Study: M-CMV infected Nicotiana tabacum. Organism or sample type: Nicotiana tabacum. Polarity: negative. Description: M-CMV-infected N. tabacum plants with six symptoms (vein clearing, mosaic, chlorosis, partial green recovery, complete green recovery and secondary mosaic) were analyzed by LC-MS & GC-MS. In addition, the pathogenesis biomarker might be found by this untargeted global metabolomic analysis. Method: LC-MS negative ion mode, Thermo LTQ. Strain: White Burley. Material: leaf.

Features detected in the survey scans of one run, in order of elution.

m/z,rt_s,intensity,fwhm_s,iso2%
751.5,353,3.7e3,6,-
929.9,353,3.1e3,3,-
823.4,353,2.4e3,3,-
684.7,353,2.4e3,4,-
957.4,353,2.3e3,4,-
94.1,353,1.9e3,5,-
938.8,353,1.8e3,4,-
491.5,353,1.7e3,3,-
697.6,353,1.4e3,2,-
706.0,353,1.3e3,5,-
757.6,353,1.2e3,3,-
193.2,353,1.1e3,4,-
889.3,353,4.1e3,10,-
931.0,353,3.7e3,3,-
545.6,353,2.6e3,12,-
695.5,353,2.6e3,3,-
465.6,353,2.1e3,20,-
323.3,353,2.0e3,9,-
120.0,353,2.0e3,6,-
265.3,353,2.0e3,7,-
538.6,353,1.3e3,7,-
908.7,353,1.2e3,3,-
564.8,353,9.9e2,4,-
453.7,353,8.4e2,6,-
665.8,354,4.0e3,9,-
111.0,354,3.1e3,5,-
809.7,354,2.6e3,7,-
411.8,354,2.5e3,6,-
128.1,354,1.8e3,16,-
811.8,354,1.8e3,4,-
957.9,354,1.8e3,8,-
766.7,354,1.1e3,3,-
240.3,354,8.1e2,4,-
702.7,354,2.5e3,4,-
691.9,354,2.3e3,4,-
787.8,354,1.4e3,4,-
764.6,354,1.4e3,2,-
905.0,354,1.3e3,4,-
844.8,355,3.3e3,4,-
693.1,355,3.1e3,4,-
679.4,355,2.9e3,5,-
877.5,355,2.8e3,5,-
338.6,355,2.7e3,6,-
425.5,355,2.4e3,5,-
508.6,355,2.2e3,7,-
682.5,355,1.7e3,9,-
303.4,355,1.7e3,21,-
898.3,355,1.6e3,4,-
750.9,355,1.6e3,3,-
684.2,355,1.2e3,4,-
555.9,355,5.2e3,3,-
570.1,355,3.5e3,2,-
369.4,355,2.6e3,4,-
465.8,355,2.0e3,6,-
197.2,355,1.6e3,8,-
813.6,355,1.5e3,5,-
903.9,355,1.1e3,4,-
235.3,355,1.0e3,9,-
536.7,355,9.8e2,3,-
353.0,356,4.4e3,5,-
910.3,356,3.6e3,7,-
701.6,356,2.5e3,3,-
539.7,356,2.3e3,3,-
696.0,356,2.1e3,8,-
808.0,356,2.1e3,4,-
326.5,356,1.9e3,5,-
370.8,356,1.9e3,7,-
463.3,356,1.8e3,4,-
641.3,356,1.5e3,3,-
815.8,356,1.5e3,5,-
328.7,356,4.5e3,6,-
353.4,356,3.5e3,8,-
897.3,356,2.4e3,7,-
868.3,356,2.4e3,5,-
554.7,356,2.3e3,4,-
228.4,356,2.1e3,10,-
118.0,356,1.5e3,3,-
951.7,356,1.5e3,4,-
397.5,357,4.8e3,4,-
956.9,357,3.0e3,7,-
711.6,357,2.3e3,8,-
267.3,357,1.9e3,15,-
529.5,357,1.7e3,4,-
577.7,357,1.5e3,4,-
251.2,357,1.4e3,3,-
264.7,357,1.3e3,3,-
587.5,357,1.3e3,3,-
249.3,357,1.3e3,3,-
494.6,357,4.5e3,3,-
654.3,357,4.4e3,5,-
678.7,357,3.2e3,10,-
528.6,357,2.4e3,2,-
955.7,357,2.2e3,10,-
731.1,357,2.2e3,10,-
496.5,357,2.1e3,3,-
817.0,357,1.3e3,3,-
794.8,357,1.2e3,6,-
365.3,357,1.1e3,3,-
730.8,357,2.4e3,5,-
126.0,357,1.6e3,9,-
610.6,357,1.4e3,3,-
901.7,357,1.1e3,7,-
855.6,358,5.4e3,5,-
822.4,358,4.0e3,6,-
463.9,358,1.8e3,4,-
894.1,358,1.6e3,2,-
566.7,358,1.5e3,11,-
335.5,358,1.3e3,3,-
914.0,358,1.0e3,4,-
896.2,358,3.2e3,8,-
910.0,358,3.0e3,5,-
777.7,358,1.9e3,3,-
807.5,358,1.9e3,6,-
743.5,358,1.4e3,9,-
237.1,358,1.2e3,4,-
944.9,358,1.2e3,4,-
780.0,358,1.1e3,5,-
144.3,359,3.8e3,4,-
685.3,359,2.7e3,7,-
599.5,359,2.4e3,2,-
870.1,359,2.2e3,6,-
773.2,359,2.7e3,2,-
857.7,359,2.3e3,4,-
195.1,359,1.6e3,9,-
688.0,359,1.4e3,4,-
265.3,359,1.1e3,5,-
222.3,359,1.1e3,8,-
390.8,359,1.0e3,7,-
868.2,360,2.1e3,4,-
903.1,360,1.8e3,3,-
704.9,360,1.3e3,6,-
722.7,360,9.3e2,6,-
326.6,360,8.7e2,3,-
437.5,360,4.8e3,11,-
871.1,360,3.7e3,8,-
679.9,360,3.0e3,6,-
691.0,360,2.7e3,5,-
498.7,360,2.5e3,2,-
752.7,360,2.5e3,5,-
118.1,360,2.3e3,11,-
221.2,360,2.2e3,2,-
408.2,360,1.9e3,4,-
625.0,360,1.8e3,17,-
757.6,360,1.7e3,2,-
943.2,360,1.6e3,4,-
198.3,360,1.6e3,6,-
787.6,360,1.6e3,13,-
933.0,360,1.4e3,3,-
421.6,360,1.3e3,5,-
232.2,360,1.2e3,4,-
671.4,360,1.2e3,4,-
212.2,360,1.0e3,5,-
630.0,360,9.8e2,6,-
639.3,361,5.3e3,2,-
398.3,361,3.9e3,6,-
653.8,361,3.9e3,9,-
883.2,361,2.6e3,7,-
402.1,361,2.6e3,5,-
677.9,361,2.0e3,7,-
651.4,361,1.8e3,5,-
413.3,361,1.2e3,7,-
664.4,361,4.3e3,5,-
971.8,361,1.9e3,6,-
330.1,361,1.9e3,4,-
805.9,361,1.7e3,6,-
575.5,361,1.2e3,7,-
282.4,361,4.4e3,15,-
910.4,361,3.7e3,8,-
425.4,361,2.4e3,4,-
502.6,361,2.4e3,4,-
818.6,361,2.3e3,4,-
226.3,361,2.2e3,18,-
951.3,361,2.2e3,3,-
120.0,361,2.0e3,5,-
478.6,361,1.9e3,18,-
597.5,361,1.3e3,8,-
426.5,361,1.2e3,7,-
376.4,361,1.2e3,5,-
746.7,362,5.8e3,8,-
354.6,362,5.3e3,4,-
686.9,362,2.3e3,7,-
527.7,362,2.2e3,2,-
698.7,362,1.4e3,5,-
564.6,362,1.1e3,6,-
328.5,362,3.1e3,3,-
644.0,362,2.2e3,5,-
591.7,362,2.2e3,5,-
675.9,362,2.2e3,7,-
233.2,362,1.4e3,8,-
892.9,362,1.2e3,5,-
934.9,362,9.0e2,4,-
483.6,362,8.6e2,4,-
231.1,362,7.3e2,7,-
745.0,363,5.0e3,2,-
501.5,363,3.4e3,6,-
906.6,363,2.6e3,3,-
154.2,363,1.6e3,3,-
780.7,363,1.5e3,8,-
546.8,363,1.4e3,5,-
707.9,363,1.3e3,5,-
851.5,363,1.0e3,5,-
206.2,363,1.0e3,4,-
680.9,363,5.8e3,16,-
374.0,363,4.6e3,3,-
461.6,363,4.5e3,15,-
464.8,363,4.0e3,8,-
818.1,363,3.8e3,3,-
595.6,363,3.6e3,17,-
125.0,363,3.1e3,27,-
521.6,363,2.9e3,8,-
439.7,363,2.8e3,2,-
696.7,363,1.8e3,9,-
388.5,363,1.8e3,5,-
591.0,363,1.1e3,3,-
383.5,364,5.2e3,4,-
407.8,364,3.2e3,8,-
685.7,364,3.1e3,5,-
396.7,364,3.1e3,2,-
869.3,364,2.3e3,8,-
779.1,364,2.2e3,5,-
808.4,364,2.0e3,4,-
391.6,364,1.5e3,8,-
951.8,364,1.5e3,3,-
959.2,364,1.5e3,4,-
689.9,364,1.4e3,4,-
753.7,364,1.2e3,7,-
783.6,364,1.2e3,6,-
736.7,364,1.1e3,2,-
536.0,364,8.9e2,2,-
638.3,364,5.0e3,3,-
423.5,364,4.8e3,9,-
931.0,364,3.1e3,4,-
779.7,364,2.5e3,5,-
804.7,364,2.1e3,7,-
191.1,364,1.9e3,11,-
678.8,364,1.9e3,2,-
365.6,364,1.8e3,5,-
864.6,364,1.8e3,2,-
250.4,364,1.8e3,12,-
928.6,364,1.7e3,3,-
777.6,364,1.6e3,6,-
676.9,364,1.5e3,18,-
897.1,364,1.2e3,2,-
967.5,364,9.7e2,6,-
639.6,365,3.3e3,4,-
611.1,365,3.1e3,7,-
462.5,365,1.9e3,9,-
912.3,365,1.5e3,5,-
933.5,365,1.3e3,10,-
693.1,365,2.7e3,3,-
696.1,365,2.2e3,5,-
588.9,365,1.9e3,4,-
686.5,365,1.8e3,7,-
690.2,365,1.8e3,5,-
830.4,365,1.7e3,6,-
567.6,365,1.6e3,9,-
836.6,365,1.4e3,5,-
957.4,365,9.7e2,2,-
885.3,366,5.4e3,7,-
858.6,366,4.5e3,3,-
381.5,366,3.5e3,4,-
463.8,366,3.2e3,5,-
805.4,366,2.5e3,2,-
697.4,366,2.5e3,8,-
160.2,366,2.2e3,8,-
793.9,366,2.0e3,11,-
382.7,366,1.6e3,3,-
523.5,366,1.6e3,3,-
688.8,366,1.5e3,16,-
783.9,366,1.3e3,7,-
453.6,366,1.2e3,5,-
628.0,366,1.1e3,4,-
594.9,366,3.8e3,11,-
904.2,366,2.0e3,8,-
479.5,366,1.9e3,3,-
684.7,366,1.6e3,7,-
708.9,366,1.6e3,6,-
629.0,366,1.4e3,3,-
534.9,366,1.4e3,13,-
533.5,366,1.0e3,3,-
440.0,366,3.9e3,3,-
364.5,366,3.5e3,6,-
350.7,366,3.4e3,2,-
431.5,366,3.3e3,3,-
349.5,366,1.9e3,5,-
239.1,366,1.8e3,10,-
504.8,366,1.6e3,5,-
958.5,366,1.3e3,11,-
515.6,366,1.3e3,6,-
386.4,366,1.1e3,4,-
826.7,366,7.7e2,5,-
144.2,367,3.7e3,2,-
389.1,367,2.8e3,3,-
903.0,367,1.9e3,4,-
707.0,367,1.5e3,4,-
713.7,367,1.4e3,3,-
897.2,367,1.2e3,4,-
969.9,367,1.1e3,5,-
549.6,367,1.1e3,4,-
682.8,367,3.9e3,8,-
654.7,367,3.7e3,14,-
391.4,367,2.7e3,2,-
864.3,367,2.6e3,9,-
641.6,367,2.5e3,11,-
371.1,367,2.2e3,4,-
938.6,367,1.7e3,5,-
326.5,367,1.7e3,6,-
438.7,367,1.6e3,4,-
585.7,367,1.2e3,4,-
969.3,367,9.5e2,3,-
820.4,368,5.1e3,12,-
411.7,368,3.6e3,4,-
836.1,368,3.5e3,2,-
433.5,368,3.1e3,3,-
701.7,368,3.0e3,9,-
907.2,368,2.9e3,2,-
903.8,368,2.5e3,4,-
94.1,368,2.5e3,11,-
623.8,368,2.4e3,14,-
951.6,368,2.0e3,3,-
251.1,368,1.8e3,4,-
700.6,368,1.6e3,6,-
857.3,368,1.5e3,7,-
170.2,368,1.4e3,9,-
527.7,368,8.1e2,3,-
400.1,368,4.0e3,6,-
109.0,368,3.4e3,39,-
367.4,368,3.4e3,3,-
152.1,368,3.2e3,21,-
397.9,368,2.8e3,7,-
424.6,368,2.6e3,7,-
692.2,368,2.5e3,12,-
625.4,368,2.4e3,3,-
313.4,368,2.2e3,9,-
630.9,368,1.8e3,9,-
911.3,368,1.8e3,6,-
671.7,368,1.2e3,9,-
635.9,369,5.6e3,16,-
476.6,369,4.2e3,12,-
679.7,369,3.7e3,8,-
395.5,369,3.3e3,7,-
537.5,369,2.5e3,6,-
641.3,369,2.3e3,5,-
777.9,369,2.1e3,3,-
937.6,369,1.9e3,8,-
957.7,369,1.8e3,4,-
730.8,369,1.7e3,9,-
452.7,369,1.7e3,4,-
793.6,369,1.4e3,4,-
865.8,369,1.3e3,4,-
855.9,369,1.2e3,3,-
369.5,369,1.1e3,4,-
503.5,369,1.1e3,4,-
232.2,369,1.1e3,2,-
419.7,369,3.2e3,3,-
884.7,369,3.1e3,5,-
877.7,369,2.1e3,15,-
904.7,369,2.0e3,5,-
683.7,369,2.0e3,11,-
535.8,369,1.6e3,6,-
943.0,369,1.4e3,4,-
249.2,369,1.4e3,16,-
548.8,369,1.2e3,2,-
894.3,369,1.2e3,4,-
901.7,369,1.1e3,6,-
946.1,369,1.1e3,3,-
389.7,369,1.0e3,4,-
398.4,370,3.7e3,7,-
396.4,370,2.8e3,4,-
883.3,370,2.3e3,7,-
836.7,370,1.6e3,3,-
376.4,370,1.5e3,4,-
421.4,370,1.5e3,8,-
361.5,370,1.2e3,11,-
739.3,370,1.0e3,8,-
522.8,370,1.0e3,4,-
872.6,370,5.1e3,3,-
652.8,370,4.9e3,15,-
882.9,370,3.6e3,3,-
782.7,370,2.9e3,7,-
696.8,370,2.1e3,7,-
824.5,370,1.6e3,2,-
896.0,370,1.4e3,3,-
691.8,370,1.3e3,4,-
802.7,370,1.1e3,9,-
493.7,370,1.1e3,4,-
723.7,370,1.0e3,9,-
638.1,370,5.7e3,7,-
396.9,370,4.1e3,10,-
420.7,370,2.6e3,6,-
806.4,370,2.6e3,9,-
970.8,370,2.4e3,8,-
910.0,370,2.3e3,8,-
610.6,370,2.2e3,11,-
443.5,370,1.8e3,6,-
387.3,370,1.4e3,13,-
270.4,370,1.4e3,6,-
905.6,370,1.4e3,3,-
546.8,370,1.2e3,7,-
428.9,370,1.1e3,5,-
